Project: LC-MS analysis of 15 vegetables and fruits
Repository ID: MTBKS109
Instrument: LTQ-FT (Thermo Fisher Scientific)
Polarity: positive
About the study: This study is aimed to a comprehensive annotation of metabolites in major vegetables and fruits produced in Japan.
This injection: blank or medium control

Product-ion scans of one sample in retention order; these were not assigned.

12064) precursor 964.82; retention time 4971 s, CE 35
* 875.70 -> 100
* 929.42 -> 85
* 618.68 -> 58
* 868.52 -> 43
* 747.01 -> 35
* 917.34 -> 35
* 950.34 -> 30
* 638.01 -> 28
* 776.54 -> 26
* 567.10 -> 25

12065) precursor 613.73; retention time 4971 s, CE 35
* 595.31 -> 100
* 349.37 -> 53
* 307.42 -> 52
* 415.35 -> 45
* 305.88 -> 43
* 591.19 -> 30
* 605.99 -> 30
* 596.09 -> 28
* 306.54 -> 27
* 354.92 -> 27

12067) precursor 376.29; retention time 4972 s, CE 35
* 341.28 -> 100
* 359.00 -> 41
* 358.29 -> 40
* 327.30 -> 26
* 305.40 -> 24
* 308.52 -> 12
* 344.77 -> 12
* 239.15 -> 12
* 367.26 -> 9
* 334.95 -> 8

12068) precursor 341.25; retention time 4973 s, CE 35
* 324.26 -> 100
* 248.26 -> 6
* 293.17 -> 5

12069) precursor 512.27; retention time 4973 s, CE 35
* 494.28 -> 100
* 495.29 -> 84
* 474.28 -> 56
* 493.42 -> 40
* 385.04 -> 36
* 366.17 -> 29
* 462.09 -> 29
* 279.21 -> 29
* 361.07 -> 27
* 245.23 -> 26

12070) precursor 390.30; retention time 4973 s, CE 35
* 341.18 -> 100
* 359.09 -> 8

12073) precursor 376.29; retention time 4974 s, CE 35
* 358.21 -> 100
* 341.24 -> 99
* 359.25 -> 71
* 305.39 -> 43
* 327.32 -> 30
* 187.22 -> 12
* 281.02 -> 12
* 308.35 -> 11
* 330.23 -> 11
* 329.26 -> 10

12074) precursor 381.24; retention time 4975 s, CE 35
* 363.23 -> 100
* 308.27 -> 27

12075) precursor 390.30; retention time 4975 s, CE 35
* 341.27 -> 100
* 359.01 -> 10
* 372.34 -> 4

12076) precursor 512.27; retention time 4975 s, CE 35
* 495.25 -> 100
* 494.55 -> 48
* 467.77 -> 29
* 493.59 -> 26
* 370.78 -> 10
* 277.16 -> 10
* 469.96 -> 9
* 177.14 -> 8
* 466.45 -> 8
* 185.25 -> 8

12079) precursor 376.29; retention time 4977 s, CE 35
* 341.19 -> 100
* 358.33 -> 66
* 359.11 -> 51
* 327.17 -> 20
* 308.44 -> 17
* 366.86 -> 10
* 251.13 -> 9
* 263.17 -> 9
* 305.35 -> 8
* 368.11 -> 7

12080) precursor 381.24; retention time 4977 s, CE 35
* 363.24 -> 100
* 308.31 -> 29
* 371.67 -> 6
